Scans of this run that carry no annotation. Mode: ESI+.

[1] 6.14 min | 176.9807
Big peaks (over 33%): 134.9966; 149.0123; 167.0228; 176.9807. Mid-size peaks (8 to 33%): 56.9652; 98.9754; 116.9859; 131.0017; 149.0230; 153.0070.

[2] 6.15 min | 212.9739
Big peaks (over 33%): 116.9859; 134.9965; 212.9736. Mid-size peaks (8 to 33%): 98.9753; 153.0071; 170.9636; 191.9418; 194.9631; 195.0521. Small peaks (up to 8%): 188.9731.

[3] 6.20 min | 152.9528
Big peaks (over 33%): 116.9860; 134.9966. Mid-size peaks (8 to 33%): 98.9754; 152.9529. Small peaks (up to 8%): 56.9652; 109.1011; 111.0442; 125.0598; 134.9424; 135.1169.

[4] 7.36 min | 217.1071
Big peaks (over 33%): 155.0703; 173.0810; 217.1057. Mid-size peaks (8 to 33%): 69.0700; 111.0441; 111.1169. Small peaks (up to 8%): 89.0597; 101.0598; 129.0547; 199.0966.

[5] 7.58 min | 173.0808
Big peaks (over 33%): 67.0544; 95.0856; 109.1013; 113.0598; 149.9615; 155.1067; 173.0793. Mid-size peaks (8 to 33%): 71.0492; 155.0704; 167.9720.

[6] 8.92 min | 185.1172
Big peaks (over 33%): 69.0700; 83.0856; 97.1012; 107.0856; 121.1013; 139.1118; 149.1326; 167.1068; 167.1431; 185.1151.

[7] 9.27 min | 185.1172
Big peaks (over 33%): 69.0700; 83.0856; 97.1012; 107.0856; 121.1013; 139.1118; 149.1326; 167.1068; 167.1431; 185.1152.

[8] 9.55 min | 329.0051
Big peaks (over 33%): 98.9843. Mid-size peaks (8 to 33%): 174.9923; 176.9894. Small peaks (up to 8%): 79.9718; 100.0432; 116.9949; 154.9601; 239.0450; 252.9977; 304.1777.

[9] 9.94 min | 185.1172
Big peaks (over 33%): 69.0700; 83.0856; 97.1012; 107.0856; 121.1013; 139.1118; 149.1326; 167.1068; 167.1432; 185.1152.

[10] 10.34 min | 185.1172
Big peaks (over 33%): 69.0700; 83.0855; 97.1012; 107.0856; 121.1012; 139.1118; 149.1325; 167.1067; 167.1432; 185.1150.

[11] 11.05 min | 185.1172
Big peaks (over 33%): 69.0700; 83.0856; 97.1013; 107.0856; 121.1013; 139.1120; 149.1327; 167.1069; 167.1431; 185.1153.

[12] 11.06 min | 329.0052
Big peaks (over 33%): 98.9842. Mid-size peaks (8 to 33%): 174.9921; 176.9894. Small peaks (up to 8%): 116.9948; 125.8761; 215.9591; 221.2145; 250.9999; 252.9972; 304.1660.

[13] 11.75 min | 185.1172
Big peaks (over 33%): 69.0700; 83.0856; 107.0856; 121.1012; 139.1118; 149.0962; 149.1326; 167.1068; 167.1432; 185.1152.

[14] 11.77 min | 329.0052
Big peaks (over 33%): 98.9842. Mid-size peaks (8 to 33%): 174.9922; 176.9891. Small peaks (up to 8%): 92.0098; 116.9946; 147.8180; 218.1229; 251.0001; 252.9975; 304.1750.

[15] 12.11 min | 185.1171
Big peaks (over 33%): 69.0700; 83.0856; 107.0856; 121.1012; 139.1118; 149.0963; 149.1325; 167.1067; 167.1430; 185.1150.

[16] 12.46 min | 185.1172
Big peaks (over 33%): 69.0700; 83.0855; 97.1012; 107.0856; 121.1012; 139.1118; 149.1326; 167.1068; 167.1431; 185.1151.

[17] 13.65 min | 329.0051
Big peaks (over 33%): 98.9843. Mid-size peaks (8 to 33%): 174.9921; 176.9895; 252.9976. Small peaks (up to 8%): 101.0323; 116.9951; 168.1653; 190.1748; 197.1868; 219.0496.

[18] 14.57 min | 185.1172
Big peaks (over 33%): 69.0700; 83.0856; 97.1013; 107.0856; 121.1013; 139.1119; 149.1326; 167.1068; 167.1431; 185.1152.

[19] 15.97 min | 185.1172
Big peaks (over 33%): 69.0700; 83.0855; 97.1013; 107.0855; 121.1012; 139.1118; 149.1326; 167.1068; 167.1430; 185.1152.

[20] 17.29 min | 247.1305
Big peaks (over 33%): 247.1308. Mid-size peaks (8 to 33%): 215.9609. Small peaks (up to 8%): 123.8487; 215.9738; 229.1950.

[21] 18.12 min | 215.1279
Big peaks (over 33%): 127.1119; 215.1259. Mid-size peaks (8 to 33%): 95.0856; 109.1013; 123.0807. Small peaks (up to 8%): 71.0493; 83.0856; 129.0551; 137.0962; 173.1171.

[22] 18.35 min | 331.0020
Big peaks (over 33%): 98.9842. Mid-size peaks (8 to 33%): 174.9924; 176.9893. Small peaks (up to 8%): 100.9885; 108.0444; 116.9948; 252.9972; 254.9937; 295.2266.

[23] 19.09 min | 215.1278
Big peaks (over 33%): 127.1118; 215.1257. Mid-size peaks (8 to 33%): 71.0494; 81.0700; 95.0855; 97.0649; 109.1013; 123.0807; 137.1328; 201.1487.

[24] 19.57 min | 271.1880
Big peaks (over 33%): 271.1883. Mid-size peaks (8 to 33%): 103.0757; 229.2166. Small peaks (up to 8%): 151.1113; 167.8509; 190.7930; 196.8768; 243.1746; 250.2738; 255.8645.

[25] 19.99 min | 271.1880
Big peaks (over 33%): 271.1878. Mid-size peaks (8 to 33%): 219.1910; 253.1586. Small peaks (up to 8%): 69.0701; 97.1012; 109.1012; 134.0217; 160.1390; 173.8378; 235.2601.

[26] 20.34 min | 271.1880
Big peaks (over 33%): 271.1882. Mid-size peaks (8 to 33%): 229.2163. Small peaks (up to 8%): 71.0855; 97.1012; 109.1014; 145.1636; 260.9558.

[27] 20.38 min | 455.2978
Big peaks (over 33%): 455.2983. Mid-size peaks (8 to 33%): 167.1651; 304.1626; 304.1812; 395.2789. Small peaks (up to 8%): 100.9612; 115.9301; 214.8674.

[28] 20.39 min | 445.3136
Big peaks (over 33%): 359.0288; 445.3129. Mid-size peaks (8 to 33%): 91.0574; 167.0553; 225.0433; 429.0900. Small peaks (up to 8%): 183.7786; 304.1751; 342.9982; 401.7849.

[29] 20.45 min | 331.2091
Big peaks (over 33%): 331.2092. Mid-size peaks (8 to 33%): 98.9843; 108.0445. Small peaks (up to 8%): 60.0793; 118.9888; 123.8580; 221.2478; 228.8800; 304.1706; 326.2389.

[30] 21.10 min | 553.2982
Big peaks (over 33%): 493.2782; 553.2989. Mid-size peaks (8 to 33%): 221.2595; 287.7213; 335.2181; 395.2392; 433.2559. Small peaks (up to 8%): 304.1649; 328.7175; 485.5909.

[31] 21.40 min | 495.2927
Big peaks (over 33%): 495.2925. Mid-size peaks (8 to 33%): 217.0875; 217.0997; 304.1704; 435.2701. Small peaks (up to 8%): 96.1047; 135.9271; 301.3305; 435.2388; 468.4007.

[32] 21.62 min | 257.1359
Big peaks (over 33%): 257.1362. Small peaks (up to 8%): 56.0151; 69.0340; 97.8956; 120.8537; 120.9552; 221.2580; 251.1662.

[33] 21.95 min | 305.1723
Big peaks (over 33%): 305.1726. Mid-size peaks (8 to 33%): 171.0997; 221.2636. Small peaks (up to 8%): 107.8885; 111.0251; 130.1081; 149.8429; 185.1155; 194.0264; 248.1779.

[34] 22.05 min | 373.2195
Big peaks (over 33%): 373.2194. Mid-size peaks (8 to 33%): 91.0574. Small peaks (up to 8%): 54.9552; 168.0415; 221.2657; 287.0069; 299.2589; 304.1667; 355.2843; 357.0684.

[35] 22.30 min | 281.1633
Big peaks (over 33%): 149.0235; 150.0268; 151.0279. Small peaks (up to 8%): 57.0702; 137.1333; 198.8782.

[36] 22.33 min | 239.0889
Big peaks (over 33%): 239.0898. Mid-size peaks (8 to 33%): 217.9933. Small peaks (up to 8%): 62.0144; 63.9594; 64.0579; 95.0858; 130.9674; 169.1830; 172.1011.

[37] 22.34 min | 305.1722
Big peaks (over 33%): 305.1730. Mid-size peaks (8 to 33%): 171.0994; 185.1153. Small peaks (up to 8%): 53.9897; 62.9198; 89.0154; 110.0380; 150.1118; 157.0838; 221.2690.

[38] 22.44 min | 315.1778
Big peaks (over 33%): 315.1780. Mid-size peaks (8 to 33%): 217.2176. Small peaks (up to 8%): 79.8984; 91.0091; 95.0860; 113.9675; 117.9901; 128.8241; 191.1064; 304.1707.

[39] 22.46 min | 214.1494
Big peaks (over 33%): 214.1497. Small peaks (up to 8%): 52.9606; 54.0620; 57.0470; 63.9613; 64.9786; 89.0878; 198.1309.

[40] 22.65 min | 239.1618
Big peaks (over 33%): 239.1621. Mid-size peaks (8 to 33%): 55.9526; 143.9449; 221.2670.

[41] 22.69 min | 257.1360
Big peaks (over 33%): 257.1361. Small peaks (up to 8%): 73.8908; 83.8862; 134.1256.

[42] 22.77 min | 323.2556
Big peaks (over 33%): 323.2560. Mid-size peaks (8 to 33%): 218.9664. Small peaks (up to 8%): 81.0119; 122.8742; 157.0838; 158.8454; 304.1689; 319.7857.

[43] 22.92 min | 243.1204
Big peaks (over 33%): 243.1206. Mid-size peaks (8 to 33%): 216.8480. Small peaks (up to 8%): 54.0291; 59.0770; 148.1629.

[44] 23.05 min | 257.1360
Big peaks (over 33%): 257.1362. Small peaks (up to 8%): 53.9903; 91.8867; 219.0828; 239.2739.

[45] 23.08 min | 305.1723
Big peaks (over 33%): 305.1732. Mid-size peaks (8 to 33%): 157.0838; 171.0994; 185.1148. Small peaks (up to 8%): 90.8831; 218.1821; 229.0665; 256.1625.

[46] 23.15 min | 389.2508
Big peaks (over 33%): 389.2509. Mid-size peaks (8 to 33%): 216.9401; 227.1252. Small peaks (up to 8%): 120.0336; 122.1592; 136.0686; 149.8795; 171.0996; 182.0927; 304.1638.

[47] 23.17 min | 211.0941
Big peaks (over 33%): 211.0947. Mid-size peaks (8 to 33%): 95.0854; 105.0336. Small peaks (up to 8%): 53.9861; 54.0512; 110.9985; 111.0307; 133.1014; 151.1119.

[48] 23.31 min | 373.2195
Big peaks (over 33%): 373.2196. Mid-size peaks (8 to 33%): 304.1732. Small peaks (up to 8%): 70.0471; 142.8186; 247.9706; 342.3718.

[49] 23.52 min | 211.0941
Big peaks (over 33%): 211.0946. Small peaks (up to 8%): 62.0162; 135.9782.

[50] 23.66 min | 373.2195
Big peaks (over 33%): 373.2200. Small peaks (up to 8%): 74.0002; 118.0763; 126.0885; 206.8775; 242.0665; 304.1752.

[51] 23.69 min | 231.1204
Big peaks (over 33%): 231.1209. Small peaks (up to 8%): 55.9191; 64.9685; 65.9382; 81.0700; 144.9395; 149.1502; 179.0183; 195.0357.

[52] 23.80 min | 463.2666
Big peaks (over 33%): 223.0638; 225.0435; 299.0620. Mid-size peaks (8 to 33%): 91.0574; 167.0558; 185.1147; 281.0514; 285.0097; 297.0825; 355.0706.

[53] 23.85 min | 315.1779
Big peaks (over 33%): 315.1780. Mid-size peaks (8 to 33%): 216.0169. Small peaks (up to 8%): 71.0924; 133.1250; 216.0041; 304.1689.

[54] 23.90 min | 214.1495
Big peaks (over 33%): 214.1496. Small peaks (up to 8%): 76.9434; 127.0849; 132.8744; 155.1293; 168.9346; 172.8462; 182.9772.

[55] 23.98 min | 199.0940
Big peaks (over 33%): 111.1170; 199.0943. Mid-size peaks (8 to 33%): 69.0700. Small peaks (up to 8%): 56.0054.

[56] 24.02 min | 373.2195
Big peaks (over 33%): 373.2194. Small peaks (up to 8%): 65.9450; 140.0642; 160.0920; 221.0717; 279.8280; 304.1638; 319.2256; 359.9864.

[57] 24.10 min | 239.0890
Big peaks (over 33%): 239.0895. Mid-size peaks (8 to 33%): 217.9960. Small peaks (up to 8%): 86.0141; 91.9065.

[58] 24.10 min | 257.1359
Big peaks (over 33%): 257.1361. Small peaks (up to 8%): 60.0685; 152.1993; 251.3030.

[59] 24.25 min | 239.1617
Big peaks (over 33%): 239.1620. Mid-size peaks (8 to 33%): 110.9361; 134.1499; 139.1843; 155.1176; 173.9569; 183.0182; 194.8328; 215.9776; 215.9911.

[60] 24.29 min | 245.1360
Big peaks (over 33%): 245.1362. Small peaks (up to 8%): 51.9134; 104.9390; 115.0391; 118.1031.

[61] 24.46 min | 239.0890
Big peaks (over 33%): 239.0897. Small peaks (up to 8%): 52.9622; 54.0798; 73.9914; 78.9323; 81.0924; 85.9582; 197.0601; 215.0859.

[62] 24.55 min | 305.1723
Big peaks (over 33%): 305.1729. Mid-size peaks (8 to 33%): 219.1552. Small peaks (up to 8%): 117.0861; 122.1052; 135.0854; 150.0177; 165.9150; 205.8090; 219.1659; 233.2268.

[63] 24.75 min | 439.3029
Big peaks (over 33%): 439.3034. Mid-size peaks (8 to 33%): 217.0391; 379.2824. Small peaks (up to 8%): 66.9605; 70.9210; 183.9857; 211.8645; 229.9975; 304.1670; 437.1270.

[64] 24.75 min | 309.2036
Big peaks (over 33%): 309.2038. Mid-size peaks (8 to 33%): 59.0495; 304.1734. Small peaks (up to 8%): 86.0075; 101.9616; 167.1425.

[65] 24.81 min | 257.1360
Big peaks (over 33%): 257.1363. Small peaks (up to 8%): 81.9101; 113.0969; 150.1389.

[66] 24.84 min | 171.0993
Big peaks (over 33%): 171.0993. Mid-size peaks (8 to 33%): 89.0710. Small peaks (up to 8%): 72.0446; 83.0857; 107.0856; 113.0188; 153.0911; 153.1022; 154.0863; 157.0523.

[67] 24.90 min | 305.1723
Big peaks (over 33%): 305.1728. Mid-size peaks (8 to 33%): 215.2212; 215.2341. Small peaks (up to 8%): 54.0016; 76.1073; 81.0560; 91.9073; 115.0683; 267.2852.

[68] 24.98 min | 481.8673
Big peaks (over 33%): 421.2925; 422.2960. Mid-size peaks (8 to 33%): 365.2657. Small peaks (up to 8%): 90.9014; 265.2510; 304.1689; 339.2883; 361.2724; 366.2699; 463.1122.

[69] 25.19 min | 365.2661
Big peaks (over 33%): 365.2666. Mid-size peaks (8 to 33%): 216.2172; 216.2293; 304.1629. Small peaks (up to 8%): 73.0094; 304.1807; 305.1561; 305.2445.

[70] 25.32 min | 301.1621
Big peaks (over 33%): 301.1624. Mid-size peaks (8 to 33%): 216.8029. Small peaks (up to 8%): 54.9955; 232.1530; 299.1046.

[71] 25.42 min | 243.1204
Big peaks (over 33%): 243.1207. Mid-size peaks (8 to 33%): 215.1269. Small peaks (up to 8%): 61.9015; 71.9653; 128.8295; 150.0986; 189.8444.

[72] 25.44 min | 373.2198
Big peaks (over 33%): 373.2200. Mid-size peaks (8 to 33%): 215.9312; 304.1720. Small peaks (up to 8%): 50.9291; 68.0635; 71.9090; 206.0427; 359.0891.

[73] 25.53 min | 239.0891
Big peaks (over 33%): 239.0898. Mid-size peaks (8 to 33%): 218.0114. Small peaks (up to 8%): 114.9355; 225.9483.

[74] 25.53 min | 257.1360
Big peaks (over 33%): 257.1362. Small peaks (up to 8%): 55.9167; 131.9424; 150.1252; 168.7997; 168.8149; 182.1788; 219.7896; 247.9772.

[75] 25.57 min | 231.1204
Big peaks (over 33%): 231.1207. Mid-size peaks (8 to 33%): 216.0323; 216.0448. Small peaks (up to 8%): 57.9892; 118.9758; 139.1117.

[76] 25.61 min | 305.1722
Big peaks (over 33%): 305.1732. Mid-size peaks (8 to 33%): 215.2464; 215.2592. Small peaks (up to 8%): 68.9796; 77.9583; 88.0367; 93.9344; 204.1216; 243.1423; 287.3082.

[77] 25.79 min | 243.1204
Big peaks (over 33%): 243.1206. Small peaks (up to 8%): 58.0489; 67.9511; 86.9481; 120.0489; 120.8660; 238.7993.

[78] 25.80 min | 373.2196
Big peaks (over 33%): 373.2195. Mid-size peaks (8 to 33%): 218.8973. Small peaks (up to 8%): 51.0455; 75.9339; 80.8940; 88.0733; 110.0342; 273.0903.

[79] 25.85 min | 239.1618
Big peaks (over 33%): 95.9893; 173.1291; 191.1917; 232.2311; 239.1619. Mid-size peaks (8 to 33%): 58.9389.

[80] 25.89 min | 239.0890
Big peaks (over 33%): 239.0902. Mid-size peaks (8 to 33%): 219.7905. Small peaks (up to 8%): 61.9853; 109.1125; 129.0247.

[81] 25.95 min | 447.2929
Big peaks (over 33%): 447.2932. Mid-size peaks (8 to 33%): 304.1684. Small peaks (up to 8%): 57.0100; 140.9945; 226.8363; 248.2119; 337.8831; 352.8632.

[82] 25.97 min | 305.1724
Big peaks (over 33%): 215.2549; 305.1727. Small peaks (up to 8%): 111.1165; 161.9022; 233.0953.

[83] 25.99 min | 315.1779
Big peaks (over 33%): 315.1780. Mid-size peaks (8 to 33%): 216.0322; 304.1677. Small peaks (up to 8%): 223.8281; 288.0805.

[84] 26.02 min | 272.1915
Big peaks (over 33%): 272.1914. Mid-size peaks (8 to 33%): 217.4877. Small peaks (up to 8%): 56.5210; 61.3840; 79.3541; 110.5984; 178.4891; 179.6187; 216.8333.

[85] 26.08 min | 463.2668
Big peaks (over 33%): 185.1146; 219.1409; 381.3000; 403.2822. Mid-size peaks (8 to 33%): 80.0855; 140.8255; 248.2140; 287.8238; 304.1774; 376.8737.

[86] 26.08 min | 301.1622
Big peaks (over 33%): 301.1623. Small peaks (up to 8%): 108.8819; 150.8482.

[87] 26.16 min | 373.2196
Big peaks (over 33%): 373.2193. Mid-size peaks (8 to 33%): 215.0954; 304.1648. Small peaks (up to 8%): 76.0206; 87.1149; 170.0114; 215.0831; 234.7508; 305.7211; 313.1992.

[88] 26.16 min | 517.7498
Big peaks (over 33%): 159.0653; 381.2999. Small peaks (up to 8%): 57.0338; 83.0855; 170.0093; 247.2408; 265.2531; 304.1791; 441.3208; 482.5657.

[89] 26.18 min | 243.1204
Big peaks (over 33%): 243.1207. Mid-size peaks (8 to 33%): 219.0865. Small peaks (up to 8%): 130.9952.

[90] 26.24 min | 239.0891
Big peaks (over 33%): 239.0898. Mid-size peaks (8 to 33%): 219.7927. Small peaks (up to 8%): 130.1474; 168.0419.

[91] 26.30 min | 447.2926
Big peaks (over 33%): 447.2925. Mid-size peaks (8 to 33%): 149.0235; 304.1648. Small peaks (up to 8%): 52.0176; 53.9592; 116.8531; 190.8213; 236.0318; 436.2868.

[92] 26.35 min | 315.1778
Big peaks (over 33%): 315.1780. Mid-size peaks (8 to 33%): 216.0338. Small peaks (up to 8%): 54.0415; 74.0462; 118.1554; 149.8561; 304.1693.

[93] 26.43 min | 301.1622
Big peaks (over 33%): 214.9095; 301.1624. Small peaks (up to 8%): 57.0328; 143.1503; 255.1559.

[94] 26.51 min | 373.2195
Big peaks (over 33%): 373.2194. Mid-size peaks (8 to 33%): 304.1674. Small peaks (up to 8%): 103.9819; 130.9697.

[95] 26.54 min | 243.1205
Big peaks (over 33%): 243.1207. Mid-size peaks (8 to 33%): 219.0845. Small peaks (up to 8%): 67.9190; 69.9434; 127.1338; 176.9052; 191.1300; 210.7685.

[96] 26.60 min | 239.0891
Big peaks (over 33%): 239.0897. Mid-size peaks (8 to 33%): 218.0152. Small peaks (up to 8%): 50.9145; 84.1020; 149.1152; 165.0539; 177.9892; 188.0597; 218.8578; 229.2601.

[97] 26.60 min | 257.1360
Big peaks (over 33%): 257.1362. Mid-size peaks (8 to 33%): 216.1808. Small peaks (up to 8%): 104.0365; 108.9097; 110.8767; 112.9382; 147.8861; 155.1854; 208.9286; 234.0982.

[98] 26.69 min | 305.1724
Big peaks (over 33%): 305.1727. Small peaks (up to 8%): 68.0984; 113.9265; 120.1338; 121.8509; 168.0278; 184.0562; 197.8699; 300.2708.

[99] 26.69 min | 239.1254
Big peaks (over 33%): 239.1258. Mid-size peaks (8 to 33%): 75.9861; 85.9418; 91.9874; 101.9225; 104.0355; 147.9639; 170.0245; 177.8439.

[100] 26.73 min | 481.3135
Big peaks (over 33%): 481.3138. Mid-size peaks (8 to 33%): 421.2918. Small peaks (up to 8%): 61.8939; 62.9500; 87.9855; 134.0808; 166.8935; 185.2132; 185.2311; 247.9060.

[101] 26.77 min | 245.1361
Big peaks (over 33%): 245.1362. Mid-size peaks (8 to 33%): 115.0391. Small peaks (up to 8%): 52.0328; 68.9221; 97.1265; 100.0578; 136.1451.

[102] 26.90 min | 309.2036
Big peaks (over 33%): 309.2037. Mid-size peaks (8 to 33%): 59.0494; 117.0910; 304.1735. Small peaks (up to 8%): 67.9019; 109.0324; 285.8952; 300.0957.

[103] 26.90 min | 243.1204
Big peaks (over 33%): 243.1207. Mid-size peaks (8 to 33%): 219.0808. Small peaks (up to 8%): 55.9535; 207.2002.

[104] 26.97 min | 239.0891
Big peaks (over 33%): 239.0900. Mid-size peaks (8 to 33%): 219.7869.

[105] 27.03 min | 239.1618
Big peaks (over 33%): 219.1363; 239.1623. Mid-size peaks (8 to 33%): 113.9912.

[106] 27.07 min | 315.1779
Big peaks (over 33%): 315.1782. Mid-size peaks (8 to 33%): 216.0320. Small peaks (up to 8%): 154.8798; 209.0768; 275.7051; 304.1566; 304.1745.

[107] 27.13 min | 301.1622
Big peaks (over 33%): 301.1621. Small peaks (up to 8%): 73.0015; 89.9147.

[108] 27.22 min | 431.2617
Big peaks (over 33%): 431.2619. Mid-size peaks (8 to 33%): 131.9389; 304.1644. Small peaks (up to 8%): 59.0421; 64.0176; 172.1933; 172.8010; 241.8813; 296.2610; 305.8193.

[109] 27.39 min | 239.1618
Big peaks (over 33%): 239.1620. Mid-size peaks (8 to 33%): 89.9766; 102.9114; 120.8708; 146.8263.

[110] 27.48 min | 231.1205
Big peaks (over 33%): 231.1209. Mid-size peaks (8 to 33%): 91.9597; 217.7702. Small peaks (up to 8%): 53.0534; 62.0456; 101.0249; 177.8497; 215.8342; 216.0674.

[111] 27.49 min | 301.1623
Big peaks (over 33%): 301.1619. Small peaks (up to 8%): 89.0648; 137.0874; 146.0899; 155.1854.

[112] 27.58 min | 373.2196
Big peaks (over 33%): 373.2193. Small peaks (up to 8%): 215.8290; 222.0438; 259.8708; 304.1618; 304.1810.

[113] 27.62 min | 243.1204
Big peaks (over 33%): 243.1207. Mid-size peaks (8 to 33%): 219.8018. Small peaks (up to 8%): 72.9239; 102.0258; 115.0231.

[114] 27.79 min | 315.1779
Big peaks (over 33%): 315.1781. Mid-size peaks (8 to 33%): 216.0438. Small peaks (up to 8%): 116.1012; 119.1602; 304.1586; 304.1769.

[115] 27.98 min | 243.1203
Big peaks (over 33%): 243.1207. Small peaks (up to 8%): 69.9318; 72.9088; 83.0416; 189.8951.

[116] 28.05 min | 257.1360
Big peaks (over 33%): 257.1362. Small peaks (up to 8%): 63.9254; 85.0884; 118.9405; 186.1574; 198.0991.

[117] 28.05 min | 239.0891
Big peaks (over 33%): 239.0903. Mid-size peaks (8 to 33%): 219.7997. Small peaks (up to 8%): 144.8907; 146.8412; 166.8520; 168.8595; 172.9778; 198.8586; 205.0766; 215.8943.

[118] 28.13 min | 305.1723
Big peaks (over 33%): 305.1730. Mid-size peaks (8 to 33%): 219.2491. Small peaks (up to 8%): 56.9433; 101.8651; 130.1214; 176.2169; 248.0488; 287.3471; 303.2050.

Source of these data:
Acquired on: Q Exactive HF
Method: positive mode LC-MS/MS, Q Exactive HF
Run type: blank
Study: DOM Interlab-LCMS 2021 - Lab24
